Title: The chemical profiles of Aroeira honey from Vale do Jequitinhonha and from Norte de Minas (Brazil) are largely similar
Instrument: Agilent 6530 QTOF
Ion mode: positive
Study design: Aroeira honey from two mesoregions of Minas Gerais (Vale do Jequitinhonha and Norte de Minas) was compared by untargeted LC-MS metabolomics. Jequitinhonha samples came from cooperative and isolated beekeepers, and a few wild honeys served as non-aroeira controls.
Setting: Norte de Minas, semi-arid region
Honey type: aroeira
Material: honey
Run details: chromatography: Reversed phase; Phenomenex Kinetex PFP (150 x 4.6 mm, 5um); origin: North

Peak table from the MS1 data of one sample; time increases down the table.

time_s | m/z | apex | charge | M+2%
375 | 507.162 | 1.3e3 | - | -
375 | 131.050 | 1.3e3 | - | -
375 | 105.035 | 1.3e3 | - | -
375 | 144.081 | 1.2e3 | - | -
375 | 107.050 | 1.2e3 | - | -
375 | 360.167 | 1.2e3 | - | -
375 | 158.096 | 1.1e3 | - | -
375 | 186.093 | 1.2e3 | - | -
376 | 119.051 | 1.2e3 | - | -
376 | 376.160 | 1.1e3 | - | -
376 | 232.097 | 2.3e3 | - | -
376 | 365.107 | 2.1e3 | - | -
376 | 136.074 | 1.6e3 | - | -
377 | 130.065 | 4.2e3 | - | -
377 | 324.145 | 3.1e3 | - | -
377 | 132.081 | 2.3e3 | - | -
377 | 416.158 | 1.1e3 | - | -
377 | 329.084 | 3.6e3 | 1 | -
377 | 143.071 | 1.4e3 | - | -
377 | 170.994 | 1.2e3 | - | -
378 | 455.116 | 3.3e3 | - | -
378 | 442.171 | 2.5e3 | - | -
378 | 323.125 | 1.3e3 | - | -
378 | 304.117 | 1.2e3 | - | -
378 | 216.979 | 1.1e3 | - | -
378 | 241.945 | 2.2e3 | - | -
378 | 162.131 | 1.1e3 | - | -
379 | 339.156 | 1.6e3 | - | -
379 | 342.154 | 1.4e3 | - | -
380 | 126.948 | 1.3e3 | - | -
380 | 167.032 | 1.5e3 | - | -
380 | 116.932 | 1.5e3 | - | -
381 | 482.179 | 2.1e3 | - | -
381 | 354.154 | 2.1e3 | - | -
381 | 509.177 | 1.6e3 | - | -
381 | 511.193 | 1.3e3 | - | -
382 | 327.045 | 2.1e3 | 1 | -
382 | 368.135 | 4.0e3 | - | -
382 | 127.073 | 1.5e3 | - | -
383 | 297.241 | 3.7e3 | - | -
383 | 271.205 | 1.1e3 | - | -
384 | 122.097 | 3.7e3 | - | -
384 | 393.298 | 3.1e3 | 1 | -
384 | 121.030 | 2.6e3 | - | -
384 | 329.174 | 2.3e3 | - | -
384 | 273.185 | 1.5e3 | - | -
384 | 353.306 | 1.5e3 | - | -
384 | 303.146 | 1.1e3 | - | -
384 | 398.146 | 3.7e3 | 1 | -
384 | 167.035 | 1.4e3 | - | -
385 | 152.903 | 1.7e3 | - | -
385 | 316.157 | 1.4e3 | - | -
385 | 396.134 | 1.2e3 | - | -
385 | 166.960 | 1.1e3 | - | -
385 | 240.124 | 4.4e3 | - | -
385 | 279.160 | 2.0e3 | - | -
385 | 366.115 | 1.2e3 | - | -
386 | 365.108 | 1.8e3 | - | -
386 | 412.159 | 1.3e3 | - | -
386 | 134.894 | 1.2e3 | - | -
386 | 200.071 | 5.4e3 | 1 | -
387 | 236.093 | 2.8e3 | 1 | -
387 | 379.187 | 1.8e3 | - | -
387 | 288.146 | 1.1e3 | - | -
387 | 368.138 | 1.7e3 | - | -
388 | 294.132 | 3.6e3 | - | -
388 | 345.109 | 1.8e3 | - | -
388 | 491.136 | 1.5e3 | - | -
388 | 368.133 | 1.2e3 | - | -
388 | 217.108 | 1.1e3 | - | -
389 | 354.157 | 1.4e3 | - | -
389 | 310.079 | 2.8e3 | - | -
390 | 250.108 | 2.8e3 | - | -
390 | 264.054 | 2.6e3 | - | -
390 | 202.084 | 2.2e3 | - | -
390 | 721.214 | 2.4e3 | - | -
390 | 220.097 | 2.2e3 | - | -
390 | 174.091 | 2.0e3 | - | -
390 | 404.061 | 1.6e3 | - | -
390 | 1064.309 | 1.5e3 | - | -
390 | 386.085 | 1.4e3 | - | -
390 | 501.158 | 1.2e3 | - | -
390 | 1075.272 | 1.2e3 | - | -
391 | 274.108 | 4.1e3 | 1 | -
391 | 715.199 | 3.2e3 | - | -
391 | 674.227 | 2.0e3 | - | -
391 | 232.097 | 1.9e3 | - | -
391 | 260.079 | 1.5e3 | - | -
391 | 701.217 | 1.4e3 | - | -
391 | 170.998 | 1.2e3 | - | -
391 | 1070.320 | 1.2e3 | - | -
391 | 186.090 | 1.1e3 | - | -
391 | 276.055 | 4.1e3 | - | -
391 | 402.063 | 3.6e3 | - | -
391 | 418.036 | 3.4e3 | 1 | 42
391 | 412.093 | 3.1e3 | 1 | -
391 | 1104.245 | 1.5e3 | 1 | -
391 | 1004.370 | 1.3e3 | 1 | -
391 | 1007.358 | 1.3e3 | 1 | -
391 | 752.147 | 1.2e3 | - | -
392 | 679.232 | 2.3e3 | - | -
392 | 190.086 | 2.2e3 | - | -
392 | 464.063 | 1.9e3 | - | -
392 | 1074.269 | 1.8e3 | - | -
392 | 112.040 | 1.7e3 | - | -
392 | 204.101 | 1.6e3 | - | -
392 | 134.096 | 1.2e3 | - | -
392 | 1096.250 | 1.1e3 | 1 | 56
392 | 332.112 | 4.1e3 | 1 | -
392 | 144.080 | 4.0e3 | 1 | -
392 | 130.066 | 3.5e3 | - | -
392 | 731.172 | 3.4e3 | - | -
392 | 1006.363 | 2.4e3 | 1 | 22
392 | 228.102 | 2.0e3 | - | -
393 | 150.092 | 2.7e3 | - | -
393 | 1058.297 | 2.0e3 | 1 | -
393 | 1042.324 | 1.7e3 | 1 | 64
393 | 106.067 | 4.7e3 | - | -
393 | 133.084 | 3.0e3 | - | -
393 | 121.030 | 2.1e3 | - | -
393 | 753.151 | 1.5e3 | - | -
393 | 328.092 | 1.4e3 | - | -
393 | 129.069 | 1.3e3 | - | -
394 | 164.986 | 5.1e3 | 1 | -
394 | 143.058 | 2.9e3 | - | -
394 | 677.240 | 2.6e3 | 1 | -
394 | 708.185 | 2.6e3 | - | -
394 | 388.078 | 1.9e3 | - | -
394 | 546.149 | 1.8e3 | - | -
394 | 209.101 | 1.5e3 | - | -
394 | 230.079 | 1.5e3 | - | -
394 | 210.992 | 1.5e3 | - | -
394 | 136.990 | 1.2e3 | - | -
394 | 266.128 | 2.9e3 | - | -
394 | 244.097 | 2.9e3 | - | -
394 | 368.094 | 1.8e3 | - | -
394 | 514.183 | 1.7e3 | - | -
394 | 298.128 | 1.4e3 | - | -
394 | 732.173 | 1.3e3 | - | -
395 | 382.059 | 3.4e3 | 1 | -
395 | 280.119 | 1.7e3 | - | -
395 | 379.187 | 1.4e3 | - | -
395 | 516.200 | 1.1e3 | - | -
395 | 396.127 | 1.4e3 | - | -
395 | 306.133 | 1.3e3 | - | -
396 | 855.271 | 5.2e3 | 1 | 24
396 | 871.243 | 2.5e3 | 1 | 34
396 | 381.051 | 1.7e3 | - | -
396 | 716.201 | 1.6e3 | 1 | -
396 | 861.282 | 1.3e3 | 1 | -
396 | 148.077 | 3.2e3 | - | -
396 | 369.113 | 2.6e3 | - | -
396 | 292.028 | 2.1e3 | - | -
396 | 230.080 | 1.4e3 | - | -
396 | 839.291 | 1.3e3 | 1 | 107
396 | 499.165 | 1.2e3 | - | -
396 | 1017.323 | 1.2e3 | 1 | -
396 | 730.164 | 1.1e3 | - | -
397 | 148.075 | 2.1e3 | - | -
397 | 701.221 | 2.0e3 | 1 | -
397 | 279.159 | 1.5e3 | - | -
397 | 255.983 | 1.3e3 | - | -
397 | 547.143 | 1.2e3 | - | -
397 | 104.089 | 1.1e3 | - | -
397 | 528.144 | 5.3e3 | 1 | -
397 | 102.047 | 3.1e3 | - | -
397 | 544.111 | 2.4e3 | - | -
397 | 391.285 | 2.3e3 | - | -
397 | 145.050 | 1.7e3 | - | -
397 | 117.058 | 1.5e3 | - | -
397 | 353.130 | 1.3e3 | - | -
397 | 893.227 | 1.2e3 | - | -
398 | 454.171 | 4.6e3 | 1 | -
398 | 188.068 | 1.4e3 | - | -
398 | 210.052 | 1.6e3 | - | -
398 | 877.250 | 1.4e3 | - | -
399 | 444.187 | 1.4e3 | - | -
399 | 324.144 | 1.1e3 | - | -
400 | 232.094 | 1.3e3 | - | -
400 | 129.102 | 1.3e3 | - | -
400 | 312.076 | 1.1e3 | - | -
400 | 321.143 | 3.2e3 | - | -
400 | 534.157 | 2.4e3 | - | -
400 | 339.106 | 1.4e3 | - | -
401 | 302.115 | 3.6e3 | - | -
401 | 320.124 | 3.4e3 | - | -
401 | 442.173 | 1.3e3 | - | -
401 | 311.075 | 5.0e3 | - | -
401 | 376.159 | 1.3e3 | - | -
401 | 384.057 | 1.1e3 | - | -
401 | 144.065 | 1.1e3 | - | -
402 | 551.184 | 2.1e3 | 1 | -
403 | 242.100 | 2.5e3 | - | -
403 | 220.117 | 1.4e3 | - | -
403 | 160.076 | 2.7e3 | - | -
403 | 109.944 | 1.4e3 | - | -
403 | 249.126 | 1.1e3 | - | -
404 | 511.194 | 1.8e3 | - | -
404 | 365.110 | 1.5e3 | - | -
404 | 189.067 | 3.9e3 | - | -
406 | 194.116 | 1.6e3 | - | -
406 | 391.288 | 1.4e3 | - | -
406 | 143.062 | 1.3e3 | - | -
406 | 389.179 | 3.1e3 | - | -
406 | 446.200 | 1.2e3 | - | -
406 | 352.133 | 1.1e3 | - | -
407 | 322.129 | 1.4e3 | - | -
407 | 143.059 | 1.3e3 | - | -
407 | 170.995 | 1.2e3 | - | -
408 | 332.146 | 1.3e3 | - | -
408 | 135.044 | 1.2e3 | - | -
408 | 468.187 | 1.1e3 | - | -
409 | 134.096 | 1.9e3 | - | -
409 | 260.104 | 1.6e3 | - | -
409 | 110.072 | 3.2e3 | - | -
410 | 125.024 | 1.8e3 | - | -
410 | 244.942 | 1.8e3 | - | -
410 | 276.123 | 1.5e3 | - | -
410 | 162.131 | 1.4e3 | - | -
410 | 230.130 | 1.3e3 | - | -
410 | 323.160 | 1.8e3 | - | -
410 | 156.077 | 1.5e3 | - | -
410 | 274.118 | 1.5e3 | - | -
410 | 342.108 | 1.1e3 | - | -
411 | 122.967 | 1.8e3 | - | -
411 | 167.033 | 1.2e3 | - | -
411 | 191.118 | 1.7e3 | - | -
411 | 105.035 | 1.1e3 | - | -
412 | 175.087 | 1.5e3 | - | -
412 | 216.980 | 1.1e3 | - | -
413 | 363.120 | 3.3e3 | 1 | -
413 | 389.131 | 3.9e3 | - | -
413 | 280.120 | 3.3e3 | 1 | -
413 | 315.106 | 2.1e3 | 1 | -
413 | 315.157 | 2.0e3 | - | -
413 | 231.085 | 1.5e3 | - | -
413 | 153.139 | 1.4e3 | - | -
413 | 351.126 | 1.3e3 | - | -
413 | 255.269 | 1.1e3 | - | -
414 | 188.072 | 5.1e3 | 1 | -
414 | 230.081 | 4.0e3 | - | -
414 | 205.097 | 3.9e3 | - | -
414 | 284.150 | 3.8e3 | - | -
414 | 247.108 | 3.7e3 | - | -
414 | 511.189 | 2.0e3 | - | -
414 | 943.989 | 1.1e3 | - | -
414 | 190.089 | 1.1e3 | - | -
414 | 365.134 | 1.4e3 | - | -
415 | 267.145 | 1.6e3 | - | -
415 | 396.131 | 1.5e3 | - | -
415 | 376.160 | 4.3e3 | 1 | -
415 | 393.298 | 2.5e3 | 1 | -
415 | 126.950 | 1.2e3 | - | -
415 | 108.915 | 1.2e3 | - | -
415 | 339.154 | 1.1e3 | - | -
416 | 160.076 | 4.4e3 | - | -
416 | 194.118 | 3.6e3 | - | -
416 | 116.931 | 1.7e3 | - | -
416 | 283.080 | 1.3e3 | - | -
416 | 246.113 | 2.1e3 | - | -
416 | 279.159 | 1.9e3 | - | -
417 | 311.076 | 3.3e3 | 1 | -
417 | 543.181 | 1.3e3 | - | -
417 | 214.109 | 1.2e3 | - | -
417 | 337.141 | 1.2e3 | - | -
417 | 167.032 | 1.1e3 | - | -
417 | 428.191 | 1.7e3 | - | -
417 | 543.187 | 1.5e3 | - | -
417 | 363.116 | 1.3e3 | - | -
418 | 113.964 | 3.9e3 | - | -
418 | 123.080 | 3.1e3 | - | -
418 | 141.002 | 2.0e3 | - | -
418 | 265.024 | 1.9e3 | - | -
418 | 145.071 | 1.2e3 | - | -
418 | 123.044 | 1.2e3 | - | -
418 | 349.177 | 1.7e3 | - | -
418 | 360.111 | 1.6e3 | - | -
419 | 121.030 | 3.2e3 | - | -
419 | 149.061 | 2.8e3 | - | -
419 | 360.107 | 1.4e3 | - | -
419 | 167.035 | 1.3e3 | - | -
419 | 146.060 | 1.3e3 | - | -
419 | 231.081 | 1.2e3 | - | -
420 | 391.285 | 2.8e3 | - | -
420 | 297.241 | 2.7e3 | - | -
420 | 264.125 | 2.1e3 | - | -
420 | 363.192 | 1.4e3 | - | -
420 | 158.060 | 1.4e3 | - | -
420 | 392.289 | 1.3e3 | - | -
420 | 334.127 | 2.2e3 | - | -
421 | 232.134 | 3.0e3 | - | -
421 | 116.071 | 1.2e3 | - | -
421 | 179.071 | 1.2e3 | - | -
421 | 162.130 | 1.2e3 | - | -
421 | 145.073 | 1.1e3 | - | -
421 | 391.186 | 2.1e3 | - | -
421 | 174.992 | 1.2e3 | - | -
421 | 293.063 | 1.1e3 | - | -
422 | 224.092 | 1.2e3 | - | -
422 | 233.093 | 1.1e3 | - | -
422 | 512.190 | 1.6e3 | - | -
422 | 206.117 | 1.6e3 | - | -
423 | 414.270 | 2.3e3 | - | -
423 | 206.081 | 1.6e3 | - | -
423 | 217.106 | 4.0e3 | 1 | -
423 | 196.097 | 1.5e3 | - | -
423 | 325.272 | 1.1e3 | - | -
424 | 139.040 | 1.9e3 | - | -
424 | 165.055 | 1.4e3 | - | -
424 | 257.095 | 1.2e3 | - | -
425 | 260.093 | 4.1e3 | 1 | -
425 | 353.304 | 1.5e3 | - | -
425 | 152.981 | 1.4e3 | - | -
425 | 354.119 | 1.3e3 | - | -
425 | 317.112 | 1.3e3 | - | -
425 | 400.152 | 1.3e3 | - | -
426 | 289.154 | 3.8e3 | - | -
426 | 123.046 | 1.3e3 | - | -
426 | 114.951 | 1.1e3 | - | -
427 | 311.074 | 2.0e3 | - | -
427 | 352.139 | 1.7e3 | - | -
427 | 150.093 | 1.6e3 | - | -
427 | 170.995 | 1.2e3 | - | -
427 | 491.195 | 1.2e3 | - | -
427 | 370.151 | 1.1e3 | - | -
427 | 501.157 | 1.4e3 | - | -
427 | 303.144 | 1.2e3 | - | -
428 | 111.045 | 1.7e3 | - | -
428 | 140.961 | 1.6e3 | - | -
428 | 126.056 | 1.4e3 | - | -
428 | 107.050 | 2.2e3 | - | -
428 | 248.127 | 1.2e3 | - | -
429 | 285.153 | 2.8e3 | - | -
429 | 309.096 | 2.5e3 | - | -
429 | 331.130 | 2.2e3 | - | -
429 | 429.164 | 1.2e3 | - | -
429 | 104.010 | 1.1e3 | - | -
430 | 484.254 | 3.1e3 | 1 | -
430 | 446.201 | 1.6e3 | - | -
430 | 349.141 | 1.4e3 | - | -
430 | 339.106 | 2.9e3 | - | -
430 | 276.126 | 1.6e3 | - | -
430 | 279.162 | 1.2e3 | - | -
431 | 383.151 | 1.2e3 | - | -
431 | 170.998 | 1.2e3 | - | -
432 | 122.969 | 1.8e3 | - | -
432 | 107.072 | 1.6e3 | - | -
432 | 273.097 | 1.5e3 | - | -
432 | 329.172 | 1.3e3 | - | -
432 | 389.179 | 1.2e3 | - | -
432 | 124.040 | 1.3e3 | - | -
433 | 441.801 | 1.1e3 | - | -
433 | 496.192 | 3.4e3 | 1 | -
433 | 217.104 | 2.0e3 | - | -
433 | 350.126 | 1.5e3 | - | -
433 | 134.099 | 1.2e3 | - | -
434 | 123.117 | 1.8e3 | - | -
434 | 493.186 | 1.1e3 | - | -
434 | 118.919 | 3.9e3 | - | -
434 | 109.102 | 1.7e3 | - | -
434 | 289.097 | 1.2e3 | - | -
434 | 243.941 | 1.2e3 | - | -
435 | 238.110 | 1.1e3 | - | -
435 | 309.057 | 1.5e3 | - | -
435 | 126.968 | 1.1e3 | - | -
436 | 378.119 | 2.9e3 | - | -
436 | 542.187 | 2.9e3 | 1 | -
436 | 396.128 | 1.3e3 | - | -
436 | 402.118 | 1.3e3 | - | -
437 | 194.118 | 4.5e3 | - | -
437 | 439.207 | 2.6e3 | - | -
437 | 311.132 | 2.0e3 | - | -
437 | 108.045 | 4.0e3 | - | -
437 | 192.103 | 3.5e3 | - | -
437 | 180.087 | 2.0e3 | - | -
437 | 396.132 | 1.5e3 | - | -
437 | 148.076 | 1.4e3 | - | -
438 | 310.091 | 2.2e3 | - | -
438 | 160.076 | 1.5e3 | - | -
438 | 492.150 | 1.3e3 | - | -
438 | 383.144 | 1.2e3 | - | -
439 | 342.098 | 3.2e3 | 1 | -
439 | 119.068 | 2.1e3 | - | -
439 | 111.061 | 2.1e3 | - | -
439 | 123.060 | 1.9e3 | - | -
439 | 360.110 | 1.4e3 | - | -
439 | 141.957 | 1.1e3 | - | -
439 | 222.024 | 1.7e3 | - | -
439 | 138.965 | 1.7e3 | - | -
439 | 360.106 | 1.5e3 | - | -
439 | 520.200 | 1.4e3 | - | -
440 | 131.930 | 4.9e3 | - | -
440 | 167.050 | 3.9e3 | - | -
440 | 399.148 | 2.7e3 | - | -
440 | 109.045 | 2.5e3 | - | -
440 | 368.134 | 2.2e3 | - | -
440 | 117.058 | 2.0e3 | - | -
440 | 104.009 | 1.2e3 | - | -
440 | 101.039 | 2.8e3 | - | -
440 | 465.188 | 2.8e3 | - | -
